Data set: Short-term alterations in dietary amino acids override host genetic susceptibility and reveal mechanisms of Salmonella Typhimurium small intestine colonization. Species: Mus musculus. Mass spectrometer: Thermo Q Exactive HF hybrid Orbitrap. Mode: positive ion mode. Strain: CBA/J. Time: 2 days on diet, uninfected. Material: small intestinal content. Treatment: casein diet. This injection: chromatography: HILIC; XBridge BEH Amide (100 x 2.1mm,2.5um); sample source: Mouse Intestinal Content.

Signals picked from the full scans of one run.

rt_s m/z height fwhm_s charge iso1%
546 388.2299 5.7e5 5 1 14
546 517.2978 4.0e5 5 1 23
546 402.2457 3.9e5 6 - -
546 244.1291 2.1e6 4 1 11
546 593.3038 4.3e5 4 1 29
546 422.1878 4.0e5 4 - -
547 220.0928 1.5e6 4 1 10
547 342.1769 5.6e5 4 1 14
547 672.8849 4.3e5 4 2 72
547 374.2395 1.6e6 4 - -
547 542.3294 4.3e5 4 1 33
548 522.2026 2.8e6 6 1 21
548 74.0963 3.7e6 2 - -
549 176.1160 1.8e6 1 - -
549 157.0738 6.2e5 7 - -
549 178.0586 4.1e5 4 - -
550 130.0975 2.4e6 1 - -
550 158.0924 1.2e6 2 - -
550 263.0872 9.1e5 6 1 14
550 70.0651 4.8e5 1 - -
550 74.0963 3.7e6 3 - -
550 572.3112 4.0e5 6 - -
550 251.0694 2.5e6 6 1 9
550 331.0261 1.7e6 5 1 11
551 111.0551 9.9e5 5 - -
551 70.0651 7.1e5 1 - -
551 598.7984 7.5e5 5 2 54
551 505.1377 9.7e5 4 - -
552 523.3420 2.9e6 5 1 21
552 697.4533 1.2e6 5 1 34
552 70.0651 7.4e5 1 - -
552 434.1865 1.1e6 5 1 19
552 158.0924 2.1e6 3 1 9
553 118.0861 7.1e5 4 - -
553 175.7073 6.6e5 6 - -
553 174.5334 6.6e5 6 - -
553 350.2273 5.2e5 5 - -
553 871.5648 4.9e5 4 1 38
553 116.0705 1.9e6 7 1 7
553 371.2121 4.2e5 8 - -
553 157.0804 2.1e6 2 - -
553 260.1715 1.5e6 4 1 10
553 197.1008 1.0e6 7 - -
553 70.0651 6.9e5 3 - -
553 516.8008 5.6e5 4 - -
554 110.0711 3.5e6 4 - -
554 175.1091 6.0e5 4 - -
554 446.2830 5.9e5 8 - -
554 175.1152 1.6e6 3 - -
554 812.4029 7.0e5 9 - -
555 74.0963 3.3e6 3 - -
555 74.0963 3.5e6 1 - -
556 811.3998 1.4e6 13 2 98
556 130.0976 1.7e6 2 - -
557 414.2356 7.0e5 5 3 77
558 276.1188 3.0e6 5 1 12
558 657.3197 4.5e5 4 - -
558 110.0711 3.6e6 6 - -
558 333.2129 1.7e6 5 1 15
558 315.2024 5.0e5 8 - -
559 74.0963 3.5e6 3 - -
559 118.0861 8.2e5 7 - -
559 374.2394 6.8e5 5 1 19
559 360.2238 2.3e6 5 1 16
559 342.1392 4.2e5 6 1 19
559 235.0924 1.6e6 5 1 11
560 329.1929 2.0e6 6 1 14
560 74.0963 3.6e6 4 - -
560 461.2714 9.7e5 5 - -
560 247.1036 7.9e5 5 1 9
561 323.1446 2.1e6 6 1 15
561 528.7876 5.4e5 4 2 47
561 663.8536 6.4e5 4 1 37
562 129.1021 4.9e5 1 - -
562 273.1687 8.7e5 9 1 14
563 435.2395 1.8e6 5 2 50
563 388.2549 4.7e5 5 1 18
563 272.1633 4.2e5 8 - -
563 869.4712 4.0e5 5 1 52
564 501.3026 6.1e5 7 - -
565 246.1810 1.8e6 5 1 14
565 148.1097 1.5e6 6 1 10
565 426.2454 6.1e5 8 - -
565 112.0755 5.3e5 5 - -
565 132.0904 4.7e5 5 - -
565 146.6618 4.4e5 5 - -
565 147.5657 4.2e5 6 - -
565 102.0914 4.4e5 5 - -
566 850.7228 1.5e6 5 1 7
566 637.5421 1.5e6 6 2 106
566 74.0963 3.5e6 3 - -
566 293.2180 1.8e6 5 - -
566 169.0947 1.2e6 5 1 11
566 174.1349 6.5e5 5 - -
566 849.7203 2.6e6 5 3 142
566 328.1863 6.4e5 5 - -
567 637.7928 1.8e6 6 2 42
567 398.1780 5.2e5 5 1 23
567 245.1688 4.3e5 14 - -
567 851.0570 7.7e5 4 - -
567 608.2769 4.0e5 5 1 32
568 244.1655 3.3e6 14 - -
568 116.0705 2.0e6 1 - -
568 375.2235 1.4e6 5 1 20
568 356.1561 5.7e5 6 - -
568 406.1565 4.6e5 4 - -
568 470.7220 4.4e5 3 2 30
568 406.2116 6.0e5 5 1 22
568 432.2451 4.8e5 6 1 22
569 213.0982 3.6e6 2 - -
569 422.7568 4.1e5 6 - -
569 184.0734 7.5e5 9 - -
570 345.2130 2.0e6 10 - -
570 110.0712 1.2e6 10 - -
570 521.2387 1.2e6 5 1 23
570 115.0865 1.0e6 5 1 6
570 461.2715 7.4e5 6 - -
570 448.2763 4.0e5 5 - -
571 227.1137 2.5e6 2 - -
571 374.2145 1.1e6 6 - -
571 373.2191 5.3e5 9 1 19
571 285.1192 2.5e6 7 - -
572 299.1348 1.1e6 6 - -
572 227.1138 3.7e6 4 1 9
572 431.2611 1.5e6 9 1 19
572 329.1930 6.4e5 6 - -
572 387.1983 4.0e5 8 1 19
572 221.0768 1.1e6 5 1 7
572 262.1033 9.9e5 7 - -
573 317.1930 1.1e6 9 - -
574 74.0964 3.6e6 12 - -
574 651.2814 4.3e5 6 - -
574 545.3040 5.5e5 5 1 24
575 454.2406 5.7e5 5 1 23
575 376.1461 6.0e5 5 1 17
576 527.1582 1.5e6 7 1 21
576 389.2140 9.6e5 5 1 19
576 476.2713 6.8e5 6 1 22
576 260.0529 6.7e5 5 1 9
576 274.1396 1.1e6 13 - -
576 359.2034 7.4e5 6 - -
576 367.1723 6.1e5 7 1 18
576 397.2556 6.0e5 6 1 20
576 262.1760 5.7e5 5 1 14
576 325.1127 4.4e5 6 - -
577 565.7827 4.1e5 5 2 46
577 401.2142 5.5e5 6 1 19
577 462.7887 4.5e5 5 - -
577 383.2035 4.4e5 4 1 21
578 408.7629 5.2e5 5 2 38
578 408.2341 4.0e5 9 - -
579 462.2869 9.0e5 5 1 16
579 796.8242 4.4e5 5 2 66
579 289.1869 2.3e6 5 1 12
579 386.2144 1.0e6 6 1 18
579 685.3749 8.7e5 5 2 67
579 402.2346 4.7e5 6 1 16
580 586.7905 5.8e5 6 2 41
580 502.2982 4.2e5 5 - -
580 381.1879 6.9e5 7 1 18
580 303.1774 6.0e5 7 - -
580 431.2362 6.6e5 5 1 19
580 787.4304 5.4e5 7 - -
580 445.2767 4.2e5 6 1 23
581 74.0964 3.4e6 4 - -
581 586.2890 1.1e6 5 - -
581 513.3088 7.9e5 5 2 53
581 462.2556 5.4e5 6 1 21
581 276.1917 4.4e5 5 - -
581 415.2423 5.4e5 6 2 41
581 475.2510 5.1e5 5 1 21
581 147.1128 1.6e6 3 - -
582 257.1243 1.3e6 5 1 12
582 360.2239 8.6e5 5 1 16
582 437.1335 7.5e5 6 - -
582 436.2301 7.1e5 12 - -
582 361.2079 6.6e5 4 1 15
582 574.3324 8.6e5 5 2 61
583 347.2036 4.5e5 6 1 16
583 364.1211 7.0e5 4 - -
583 219.1339 6.8e5 5 1 9
584 324.1287 5.2e5 6 1 17
584 982.4915 4.2e5 7 3 102
584 342.1393 3.3e6 6 1 14
584 331.1973 1.0e6 6 1 16
584 375.1984 7.8e5 5 1 21
584 346.2083 7.8e5 9 1 16
584 517.2727 4.8e5 5 1 23
584 275.1712 1.9e6 5 1 13
585 416.2976 5.0e5 5 1 25
586 305.1587 1.1e6 6 - -
586 661.3509 5.0e5 5 1 35
586 76.0388 4.4e5 6 - -
586 314.1707 6.6e5 6 1 17
586 571.3144 4.3e5 7 2 62
586 222.6556 6.5e5 5 2 25
587 326.1433 4.0e5 6 1 17
587 454.2183 5.5e5 5 2 42
587 74.0964 3.7e6 6 - -
587 404.2250 5.2e5 5 1 18
588 344.1814 5.3e5 5 - -
588 233.1375 4.9e5 5 - -
589 797.3844 6.2e5 6 2 79
589 522.8135 1.3e6 6 2 49
589 416.2249 1.3e6 6 1 17
589 74.0964 3.5e6 6 - -
589 257.1789 5.6e5 11 - -
589 271.1035 5.5e5 6 1 14
589 397.2556 8.0e5 6 - -
590 358.2082 3.7e6 7 1 18
590 684.2552 2.4e6 10 1 26
590 156.0768 1.9e6 1 - -
591 399.1443 1.7e6 6 - -
591 474.2669 4.1e5 6 - -
591 689.2107 9.9e5 6 1 29
591 386.2144 7.5e5 5 - -
592 319.1975 2.9e6 4 1 15
592 285.1192 1.9e6 5 1 11
592 422.2759 1.6e6 6 1 24
592 361.1827 1.1e6 5 1 17
592 755.3097 1.6e6 5 2 64
592 211.6417 7.0e5 6 2 27
592 574.3192 5.4e5 5 - -
593 347.1923 2.3e6 5 1 17
593 156.0768 1.9e6 7 - -
594 270.1195 2.2e6 1 - -
594 672.2943 5.0e5 5 1 33
594 333.1878 1.5e6 6 1 15
595 74.0964 3.4e6 5 - -
595 712.3910 7.4e5 4 3 86
595 337.2028 4.8e5 5 2 34
595 303.1774 2.3e6 5 1 12
595 388.2914 5.8e5 6 1 23
595 314.1456 9.5e5 6 1 14
596 270.1195 3.5e6 4 - -
596 386.1667 1.0e6 6 1 19
596 433.7400 4.9e5 6 2 69
596 434.2601 8.4e5 4 1 17
596 388.2187 6.0e5 5 1 18
596 360.1987 4.6e5 6 1 15
596 208.6526 4.1e5 5 - -
597 319.1610 2.1e6 6 1 14
597 517.2747 8.0e5 5 2 51
597 416.2976 4.8e5 5 1 19
597 226.1161 4.2e5 5 - -
598 407.2610 5.1e5 4 1 19
598 334.1969 5.7e5 6 - -
598 333.1959 6.6e5 4 - -
598 84.0812 6.0e5 7 - -
599 405.2090 1.1e6 5 1 17
599 156.0768 1.9e6 4 - -
599 265.1757 1.2e6 13 - -
599 461.2715 4.5e5 8 1 22
600 524.2561 1.3e6 5 1 21
600 340.1970 4.2e5 5 - -
600 374.2144 6.3e5 5 1 19
600 205.1379 2.0e6 1 - -
601 243.1088 3.1e6 5 1 10
601 333.1766 1.4e6 7 1 16
601 423.2083 1.1e6 5 1 19
601 346.2082 8.6e5 5 1 16
601 596.3512 5.2e5 5 1 32
601 74.0964 3.4e6 10 - -
601 376.2188 7.0e5 8 1 18
602 205.1183 1.8e6 5 1 10
602 468.2928 5.5e5 5 1 23
602 306.1850 5.0e5 7 - -
602 491.2571 4.2e5 5 - -
603 405.1978 4.9e5 6 1 19
603 271.1036 9.3e5 10 1 12
604 305.1818 3.6e6 7 - -
604 488.2574 1.0e6 4 1 17
604 591.3446 4.7e5 6 2 58
604 303.1774 2.1e6 5 1 12
604 349.2080 9.7e5 5 1 18
604 769.2979 4.1e5 4 2 68
604 757.3853 5.4e5 4 2 71
605 290.1650 7.3e5 5 - -
605 351.1641 7.0e5 6 2 28
605 377.2029 1.9e6 6 - -
605 431.2361 4.0e5 6 1 18
605 701.3209 4.7e5 5 1 32
606 388.2916 2.4e6 6 1 20
606 487.2146 1.0e6 5 - -
606 390.2092 8.6e5 6 1 17
606 194.6497 1.0e6 6 2 23
606 290.1458 2.5e6 6 1 11
606 360.1988 1.1e6 6 1 15
606 337.1715 1.0e6 18 - -
607 729.7087 4.2e5 4 - -
608 162.0761 5.3e5 9 - -
608 341.1567 1.0e6 6 1 14
608 401.0607 1.5e6 5 1 11
609 74.0964 3.2e6 1 - -
609 175.1190 8.7e5 5 - -
610 360.1763 1.3e6 5 - -
610 347.1672 1.2e6 5 1 14
610 391.1933 5.6e5 8 1 19
610 344.1563 4.0e5 6 1 17
610 262.1398 2.6e6 15 1 11
611 156.0768 1.0e6 2 - -
611 291.1297 4.0e5 6 1 14
611 376.2188 7.1e5 5 - -
612 404.2138 1.2e6 5 1 16
612 319.1723 9.6e5 5 1 15
612 797.8268 7.7e5 5 2 73
612 447.2559 5.1e5 6 1 22
613 389.2140 1.1e6 6 1 19
613 262.1589 2.6e6 8 1 3
613 156.0768 9.7e5 1 - -
613 876.4414 4.2e5 4 1 45
614 438.7244 5.2e5 5 1 13
614 336.2132 5.2e5 6 - -
614 320.1814 8.3e5 5 1 14
614 534.2880 6.1e5 5 - -
614 156.0768 9.9e5 2 - -
614 497.7685 4.2e5 6 2 60
615 252.1634 7.6e5 15 - -
615 595.3244 4.2e5 4 2 56
615 332.1926 2.5e6 5 - -
615 346.1831 7.6e5 5 1 14
616 383.2398 1.1e6 7 1 20
617 604.3045 7.3e5 6 1 28
617 363.1871 1.4e6 7 1 17
617 175.1190 8.4e5 11 - -
618 279.6770 1.0e6 6 2 25
618 390.2092 6.5e5 6 - -
618 447.2195 5.0e5 5 1 19
619 390.1980 9.0e5 6 1 17
619 308.1814 1.1e6 13 - -
619 118.0861 9.3e5 68 - -
619 376.2187 9.1e5 5 1 18
620 572.2419 8.5e5 6 1 22
620 406.2181 2.2e6 8 1 19
620 319.1609 1.4e6 6 1 16
620 291.1660 2.0e6 5 1 13
620 335.1921 8.3e5 5 1 16
620 433.2402 4.6e5 6 - -
620 402.2820 4.7e5 5 - -
621 475.2256 8.8e5 5 1 21
621 156.0768 8.2e5 3 - -
621 748.2924 1.2e6 5 2 57
622 74.0964 3.4e6 16 - -
622 851.2634 5.8e5 8 1 35
622 846.3077 2.0e6 7 1 34
622 310.1631 5.9e5 3 - -
622 449.2350 4.6e5 4 1 15
623 331.1472 1.1e6 7 - -
623 151.0352 5.5e5 3 - -
623 363.2062 8.8e5 4 1 9
623 156.0768 7.9e5 4 - -
623 377.1776 4.3e5 4 1 17
623 310.1631 7.3e5 3 - -
623 298.1872 5.4e5 4 1 17
623 319.1802 4.5e5 4 - -
623 225.1233 4.3e5 8 1 17
624 77.2898 6.2e5 8 - -
624 318.1769 3.5e6 4 - -
624 291.1548 1.7e6 8 - -
624 110.0085 1.7e6 1 - -
625 273.1443 9.6e5 8 - -
625 128.0191 1.2e6 1 - -
625 332.1925 6.9e5 3 1 18
625 464.7351 6.0e5 4 2 48
625 440.7589 5.2e5 7 2 41
625 153.0327 1.2e6 1 - -
625 202.9970 4.7e5 1 - -
626 82.5375 7.7e5 1 - -
626 468.2197 7.3e5 6 - -
627 123.0402 1.4e6 2 - -
627 130.0168 7.5e5 2 - -
628 112.0061 3.5e6 2 - -
628 244.5954 6.5e5 4 2 23
628 171.0433 6.2e5 8 - -
628 74.0963 3.0e6 2 - -
628 111.0093 3.6e6 3 - -
628 73.5317 1.0e6 3 - -
628 488.1833 7.9e5 6 1 28
629 146.0298 5.8e5 8 - -
629 283.0259 5.9e5 6 1 23
629 132.0141 5.8e5 8 1 18
629 94.0453 1.7e6 2 - -
629 82.0142 1.4e6 6 - -
629 224.9896 1.3e6 6 1 13
629 157.0277 7.7e5 8 - -
629 192.0617 6.5e5 8 - -
629 206.9920 4.5e5 6 1 14
629 83.5363 4.2e5 3 - -
630 241.9994 3.1e6 6 1 26
630 82.5375 2.8e6 7 - -
630 123.0402 2.4e6 3 - -
630 221.0076 6.8e5 6 1 12
630 423.9543 4.4e5 4 - -
630 309.9741 4.1e5 4 1 35
630 161.9704 5.8e5 6 1 14
630 378.9955 4.4e5 5 - -
630 114.0035 3.4e6 7 1 14
630 316.9772 1.7e6 5 1 24
630 337.9689 1.6e6 5 1 37
630 129.0199 1.0e6 7 1 10
